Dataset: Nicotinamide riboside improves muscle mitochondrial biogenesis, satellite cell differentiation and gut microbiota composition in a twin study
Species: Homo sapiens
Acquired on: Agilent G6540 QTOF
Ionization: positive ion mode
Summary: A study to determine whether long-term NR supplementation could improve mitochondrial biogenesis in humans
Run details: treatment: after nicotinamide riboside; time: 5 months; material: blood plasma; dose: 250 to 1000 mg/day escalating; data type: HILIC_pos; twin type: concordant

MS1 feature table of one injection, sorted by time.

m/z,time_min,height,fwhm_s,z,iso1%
119.089,3.10,4.7e2,11,-,-
337.144,3.11,7.4e2,15,-,-
363.309,3.11,7.1e2,17,-,-
213.196,3.11,5.1e2,15,-,-
250.179,3.11,5.1e2,5,-,-
679.510,3.11,4.5e2,11,-,-
702.533,3.11,4.4e2,13,-,-
665.457,3.11,3.8e2,7,-,-
378.329,3.12,5.6e2,10,-,-
242.222,3.13,7.6e2,7,-,-
708.497,3.13,4.8e2,27,-,-
710.205,3.13,4.6e2,5,-,-
279.160,3.13,4.6e2,9,-,-
125.938,3.14,1.2e3,5,-,-
127.934,3.14,8.9e2,4,-,-
272.231,3.14,4.4e2,9,-,-
170.128,3.14,4.3e2,7,-,-
440.380,3.14,4.2e2,7,-,-
158.963,3.15,5.2e2,8,-,-
137.072,3.15,4.9e2,9,-,-
237.232,3.16,6.3e2,9,-,-
541.451,3.16,6.0e2,20,-,-
282.277,3.16,5.6e2,2,-,-
206.189,3.16,4.1e2,6,-,-
181.170,3.17,4.6e2,11,-,-
171.149,3.17,4.5e2,43,-,-
365.345,3.18,4.7e2,16,-,-
309.299,3.18,4.7e2,22,-,-
156.112,3.18,4.3e2,10,-,-
229.197,3.19,4.0e2,5,-,-
289.290,3.19,3.8e2,7,-,-
239.149,3.20,8.1e2,7,-,-
195.186,3.20,5.4e2,12,-,-
256.175,3.20,4.2e2,7,-,-
199.131,3.21,8.1e2,12,-,-
60.080,3.21,7.5e2,6,-,-
575.501,3.21,6.6e2,5,-,-
498.398,3.21,4.4e2,7,-,-
659.516,3.21,4.1e2,9,-,-
276.199,3.22,6.9e2,4,-,-
425.367,3.22,6.8e2,12,-,-
90.935,3.22,5.6e2,15,-,-
226.105,3.22,4.2e2,6,-,-
144.102,3.23,1.9e3,6,-,-
174.125,3.23,5.5e2,14,-,-
385.347,3.23,4.7e2,7,-,-
576.501,3.23,4.7e2,6,-,-
193.143,3.24,6.2e2,6,-,-
213.198,3.24,5.3e2,7,-,-
185.165,3.24,4.9e2,6,-,-
243.207,3.24,4.9e2,8,-,-
112.895,3.25,8.0e2,2,-,-
230.185,3.25,7.9e2,4,-,-
381.341,3.25,4.8e2,10,-,-
358.835,3.26,1.5e3,2,-,-
190.912,3.26,1.3e3,2,-,-
281.090,3.26,7.6e2,4,-,-
422.303,3.26,7.0e2,5,-,-
262.251,3.26,6.5e2,4,-,-
702.538,3.26,6.2e2,4,-,-
203.064,3.26,5.4e2,12,-,-
192.101,3.26,5.4e2,6,-,-
200.128,3.26,4.4e2,7,-,-
132.102,3.27,1.9e3,10,-,-
274.873,3.27,1.6e3,2,-,-
701.410,3.27,1.3e3,3,1,38
610.720,3.27,9.6e2,2,-,-
376.297,3.27,9.1e2,3,-,-
266.152,3.27,7.3e2,3,-,-
466.293,3.27,6.3e2,3,-,-
142.087,3.27,6.1e2,5,-,-
336.308,3.27,4.5e2,5,-,-
126.110,3.27,3.9e2,5,-,-
575.489,3.28,8.6e2,7,-,-
862.601,3.28,6.2e2,2,-,-
694.678,3.28,6.1e2,3,-,-
1032.527,3.28,4.7e2,2,-,-
696.676,3.28,4.2e2,2,-,-
374.807,3.29,2.0e3,8,-,-
1214.416,3.29,1.6e3,7,1,66
798.608,3.29,9.6e2,7,-,-
183.005,3.29,8.7e2,4,-,-
462.766,3.29,4.9e2,7,-,-
603.521,3.29,4.5e2,2,-,-
966.529,3.30,1.1e3,7,-,-
189.052,3.30,8.9e2,4,-,-
357.241,3.30,8.2e2,9,-,-
714.647,3.30,7.7e2,6,-,-
233.079,3.30,5.9e2,6,-,-
1088.472,3.30,5.5e2,6,-,-
1007.520,3.30,5.5e2,2,1,62
1388.334,3.30,4.9e2,5,-,-
920.555,3.30,4.9e2,5,-,-
1172.435,3.30,3.8e2,6,-,-
156.042,3.31,1.8e3,9,-,-
1552.257,3.31,1.8e3,6,1,44
1298.375,3.31,1.6e3,6,1,52
1382.337,3.31,1.3e3,7,1,69
1218.411,3.31,1.2e3,6,-,-
489.317,3.31,1.2e3,9,-,-
1258.394,3.31,1.1e3,6,1,56
1466.295,3.31,9.6e2,7,1,78
517.347,3.31,9.1e2,7,-,-
921.550,3.31,8.9e2,6,-,-
1089.474,3.31,8.4e2,5,-,-
548.361,3.31,7.6e2,4,-,-
1427.308,3.31,6.3e2,6,-,-
1340.358,3.31,5.0e2,4,-,-
277.104,3.31,4.1e2,4,-,-
459.306,3.32,2.0e3,9,-,-
1134.452,3.32,1.4e3,7,1,25
1302.372,3.32,1.2e3,6,1,35
401.264,3.32,1.1e3,9,-,-
635.411,3.32,8.7e2,10,-,-
1550.258,3.32,8.3e2,7,-,-
561.374,3.32,7.9e2,7,-,-
416.283,3.32,5.8e2,9,-,-
53.618,3.32,4.8e2,4,-,-
1512.275,3.32,4.6e2,4,-,-
446.291,3.32,4.0e2,7,-,-
1384.332,3.33,1.7e3,7,1,50
882.566,3.33,9.0e2,6,-,-
357.237,3.33,7.8e2,5,-,-
294.843,3.33,7.6e2,5,-,-
577.369,3.33,7.5e2,9,-,-
1510.271,3.33,6.7e2,3,-,-
621.395,3.33,6.3e2,4,-,-
679.434,3.33,5.3e2,4,-,-
504.336,3.33,5.2e2,7,-,-
1256.391,3.33,4.6e2,6,-,-
627.690,3.33,4.2e2,5,-,-
1215.909,3.33,4.1e2,5,1,81
1131.949,3.33,4.0e2,4,-,-
126.920,3.33,3.8e2,6,-,-
473.321,3.34,1.2e3,9,1,33
1257.391,3.34,9.8e2,5,-,-
376.804,3.34,9.3e2,6,-,-
1301.372,3.34,9.1e2,6,-,-
1217.413,3.34,9.0e2,6,-,-
1173.429,3.34,8.8e2,6,1,97
1090.472,3.34,7.9e2,6,1,75
965.529,3.34,7.5e2,4,-,-
1425.312,3.34,7.0e2,4,1,88
1341.348,3.34,6.0e2,4,1,111
1594.231,3.34,6.0e2,3,1,88
1428.315,3.34,4.9e2,5,-,-
170.057,3.34,4.9e2,6,-,-
1471.293,3.34,4.7e2,5,1,102
1258.891,3.34,4.6e2,5,-,-
1384.837,3.34,4.1e2,3,2,214
430.300,3.34,3.8e2,6,-,-
1468.295,3.35,1.8e3,6,1,45
547.358,3.35,1.5e3,8,-,-
1050.488,3.35,1.2e3,4,-,-
460.306,3.35,7.1e2,5,-,-
605.402,3.35,4.8e2,6,-,-
459.770,3.35,4.0e2,3,-,-
503.333,3.36,2.0e3,9,-,-
371.255,3.36,1.5e3,9,-,-
445.290,3.36,1.2e3,9,-,-
385.269,3.36,1.2e3,8,-,-
963.533,3.36,1.1e3,6,-,-
1260.391,3.36,5.1e2,6,-,-
1004.512,3.36,4.8e2,6,-,-
490.319,3.36,4.7e2,6,-,-
1052.484,3.36,3.9e2,6,-,-
429.296,3.37,1.4e3,8,-,-
533.343,3.37,8.1e2,8,-,-
591.384,3.38,1.3e3,8,-,-
784.587,3.38,9.2e2,3,-,-
233.076,3.38,5.0e2,4,-,-
266.151,3.38,4.7e2,5,-,-
576.490,3.38,4.0e2,9,-,-
280.819,3.39,1.9e3,2,-,-
282.816,3.39,1.1e3,3,-,-
237.233,3.39,5.9e2,4,-,-
203.065,3.40,6.6e2,6,-,-
372.258,3.40,5.5e2,2,-,-
129.103,3.40,4.6e2,2,-,-
859.573,3.41,1.8e3,2,-,-
880.501,3.41,1.8e3,2,-,-
838.641,3.41,1.7e3,2,-,-
198.128,3.41,1.7e3,6,-,-
840.639,3.41,1.6e3,2,-,-
861.569,3.41,1.5e3,2,-,-
882.501,3.41,1.3e3,2,-,-
878.504,3.41,1.1e3,2,-,-
945.286,3.41,1.0e3,3,-,-
899.435,3.41,9.6e2,2,-,-
985.149,3.41,8.9e2,3,-,-
905.422,3.41,8.4e2,3,-,-
884.497,3.41,8.2e2,3,-,-
964.216,3.41,7.9e2,4,-,-
920.362,3.41,7.7e2,3,-,-
991.142,3.41,7.6e2,2,-,-
227.170,3.41,7.1e2,5,-,-
970.210,3.41,4.8e2,4,-,-
381.340,3.41,4.5e2,4,-,-
119.089,3.41,4.2e2,5,-,-
788.276,3.41,4.0e2,3,-,-
897.435,3.41,3.8e2,3,-,-
644.495,3.41,3.8e2,6,-,-
1006.076,3.42,1.8e3,3,-,-
1010.071,3.42,1.8e3,3,-,-
1004.080,3.42,1.7e3,3,-,-
836.647,3.42,1.4e3,2,-,-
819.710,3.42,1.2e3,2,-,-
350.326,3.42,1.2e3,4,-,-
1012.068,3.42,1.2e3,3,-,-
708.349,3.42,1.1e3,4,-,-
987.145,3.42,9.8e2,3,-,-
151.095,3.42,9.6e2,4,-,-
821.704,3.42,9.4e2,2,-,-
842.636,3.42,9.0e2,2,-,-
943.288,3.42,9.0e2,3,-,-
798.781,3.42,9.0e2,2,-,-
382.379,3.42,8.7e2,3,-,-
901.432,3.42,8.1e2,4,-,-
571.461,3.42,7.7e2,4,-,-
796.787,3.42,7.7e2,3,-,-
408.627,3.42,7.7e2,4,-,-
989.143,3.42,7.5e2,3,-,-
784.278,3.42,7.0e2,3,-,-
1231.862,3.42,6.5e2,2,-,-
1002.079,3.42,6.4e2,3,-,-
959.965,3.42,6.3e2,4,-,-
786.277,3.42,6.1e2,3,-,-
926.356,3.42,6.1e2,3,-,-
941.291,3.42,5.5e2,2,-,-
876.506,3.42,5.4e2,3,-,-
886.491,3.42,5.0e2,3,-,-
541.451,3.42,4.7e2,6,-,-
907.427,3.42,4.0e2,3,-,-
560.486,3.43,1.7e3,4,-,-
410.622,3.43,1.6e3,9,-,-
484.556,3.43,1.4e3,13,-,-
486.554,3.43,1.2e3,6,-,-
55.990,3.43,1.2e3,3,-,-
710.351,3.43,1.2e3,4,-,-
488.549,3.43,1.1e3,6,-,-
634.418,3.43,1.1e3,4,-,-
340.685,3.43,1.1e3,13,-,-
632.421,3.43,9.0e2,4,-,-
190.823,3.43,8.3e2,6,-,-
966.215,3.43,8.0e2,3,-,-
706.352,3.43,7.9e2,4,-,-
408.623,3.43,7.8e2,6,-,-
782.284,3.43,7.1e2,4,-,-
564.481,3.43,6.6e2,12,-,-
556.490,3.43,6.0e2,5,-,-
712.345,3.43,5.6e2,4,-,-
638.412,3.43,5.3e2,5,-,-
557.443,3.43,5.3e2,5,-,-
490.548,3.43,5.2e2,5,-,-
928.351,3.43,4.3e2,3,-,-
990.099,3.43,3.8e2,3,-,-
412.620,3.44,1.3e3,12,-,-
558.487,3.44,1.3e3,4,-,-
636.415,3.44,1.1e3,5,-,-
562.482,3.44,9.2e2,12,-,-
482.557,3.44,7.5e2,10,-,-
114.066,3.44,6.6e2,5,-,-
243.134,3.44,4.0e2,4,-,-
380.336,3.45,1.1e3,6,-,-
191.054,3.45,5.5e2,4,-,-
183.065,3.46,5.0e2,5,-,-
497.423,3.46,3.9e2,13,-,-
346.132,3.48,3.8e2,6,-,-
71.037,3.49,9.8e2,7,-,-
414.617,3.52,7.4e2,12,-,-
546.506,3.52,5.1e2,14,-,-
464.189,3.52,4.8e2,7,-,-
706.356,3.52,4.3e2,4,-,-
225.035,3.53,1.3e3,8,-,-
1006.076,3.53,7.0e2,7,-,-
391.282,3.53,6.1e2,10,-,-
260.070,3.53,6.1e2,10,-,-
264.755,3.54,1.6e3,15,-,-
336.324,3.54,1.4e3,9,-,-
312.156,3.54,1.0e3,10,-,-
260.043,3.54,6.6e2,4,-,-
55.989,3.54,6.5e2,2,-,-
184.047,3.54,6.5e2,6,-,-
145.096,3.54,5.9e2,7,-,-
542.514,3.54,5.4e2,4,-,-
281.247,3.54,5.3e2,10,-,-
277.198,3.54,4.9e2,13,-,-
620.439,3.54,4.8e2,9,-,-
996.090,3.54,4.8e2,8,-,-
696.370,3.54,4.3e2,6,-,-
694.371,3.54,4.2e2,10,-,-
440.357,3.54,3.9e2,8,-,-
199.125,3.54,3.9e2,5,-,-
188.826,3.55,2.1e3,13,-,-
285.006,3.55,1.6e3,4,-,-
276.196,3.55,1.2e3,11,-,-
366.373,3.55,1.0e3,9,-,-
364.143,3.55,6.8e2,10,-,-
547.398,3.55,6.8e2,9,1,52
994.096,3.55,6.7e2,6,-,-
191.073,3.55,5.4e2,5,-,-
275.094,3.55,4.2e2,4,-,-
271.973,3.55,3.7e2,3,-,-
376.298,3.56,1.7e3,12,-,-
283.008,3.56,1.4e3,4,-,-
116.891,3.56,1.3e3,5,-,-
377.325,3.56,1.2e3,14,-,-
496.339,3.56,1.1e3,8,-,-
189.058,3.56,9.2e2,11,-,-
990.100,3.56,8.7e2,7,-,-
394.648,3.56,6.6e2,13,-,-
472.577,3.56,6.4e2,10,-,-
541.449,3.56,6.1e2,3,-,-
322.712,3.56,5.8e2,9,-,-
594.161,3.56,5.1e2,7,-,-
210.160,3.56,4.8e2,5,-,-
435.274,3.56,4.5e2,6,-,-
616.445,3.56,4.3e2,9,-,-
1004.076,3.56,4.2e2,6,-,-
237.235,3.56,4.2e2,7,-,-
466.583,3.56,4.2e2,12,-,-
998.074,3.56,3.8e2,6,-,-
527.435,3.57,1.2e3,54,-,-
425.370,3.57,7.3e2,4,-,-
205.127,3.57,7.3e2,10,-,-
565.567,3.57,6.6e2,5,-,-
273.737,3.57,5.9e2,5,-,-
544.510,3.57,5.1e2,18,-,-
692.374,3.57,4.9e2,9,-,-
289.293,3.57,4.8e2,16,-,-
237.231,3.57,4.8e2,7,-,-
277.730,3.57,4.7e2,5,-,-
195.186,3.57,4.5e2,6,-,-
322.961,3.57,4.4e2,4,-,-
964.220,3.57,4.2e2,6,-,-
988.105,3.57,4.2e2,7,-,-
440.380,3.57,4.1e2,11,-,-
338.143,3.57,4.1e2,6,-,-
786.600,3.57,4.1e2,7,-,-
290.906,3.57,3.9e2,4,-,-
1012.069,3.57,3.9e2,5,-,-
180.102,3.58,9.8e2,6,-,-
244.787,3.58,9.4e2,7,-,-
114.065,3.58,8.0e2,4,-,-
992.097,3.58,7.0e2,8,-,-
358.092,3.58,6.0e2,18,-,-
758.568,3.58,6.0e2,9,1,49
320.963,3.58,5.9e2,5,-,-
557.445,3.58,5.9e2,53,-,-
199.128,3.58,5.0e2,4,-,-
187.072,3.58,4.5e2,4,-,-
283.176,3.58,4.3e2,12,-,-
363.311,3.59,6.8e2,29,-,-
243.133,3.59,6.4e2,10,-,-
219.070,3.59,6.0e2,6,-,-
396.646,3.59,5.7e2,13,-,-
311.312,3.59,5.5e2,13,-,-
615.089,3.59,5.2e2,7,-,-
234.222,3.59,4.8e2,12,-,-
520.338,3.59,4.7e2,11,-,-
525.134,3.59,3.8e2,7,-,-
524.367,3.59,3.7e2,5,-,-
337.143,3.60,2.0e3,10,1,17
470.578,3.60,8.4e2,12,-,-
504.205,3.60,6.8e2,6,-,-
672.531,3.60,5.4e2,8,-,-
782.569,3.60,4.2e2,5,-,-
760.578,3.60,3.9e2,11,-,-
369.381,3.60,3.8e2,5,-,-
658.510,3.61,8.8e2,46,-,-
675.676,3.61,7.5e2,5,-,-
468.581,3.61,7.0e2,10,-,-
347.319,3.61,4.5e2,4,-,-
320.717,3.63,1.1e3,11,-,-
676.678,3.64,5.6e2,7,-,-
244.191,3.65,1.0e3,15,-,-
312.327,3.65,8.9e2,9,-,-
279.030,3.65,6.3e2,4,-,-
272.234,3.65,6.0e2,14,-,-
266.104,3.65,5.7e2,12,-,-
350.112,3.65,5.2e2,12,-,-
813.716,3.65,3.8e2,7,-,-
842.637,3.65,3.7e2,10,-,-
196.023,3.66,1.2e3,11,-,-
166.086,3.66,6.2e2,9,-,-
155.118,3.66,6.1e2,6,-,-
181.134,3.66,6.1e2,18,-,-
251.153,3.66,5.5e2,4,-,-
351.332,3.66,5.2e2,6,-,-
452.606,3.66,4.4e2,12,-,-
305.045,3.66,4.4e2,11,-,-
381.337,3.66,3.9e2,5,-,-
542.432,3.66,3.7e2,4,-,-
122.081,3.67,1.3e3,15,-,-
380.341,3.67,1.2e3,6,-,-
212.144,3.67,9.8e2,53,-,-
375.099,3.67,7.4e2,10,-,-
425.367,3.67,7.3e2,21,-,-
318.719,3.67,7.3e2,6,-,-
708.494,3.67,6.2e2,12,-,-
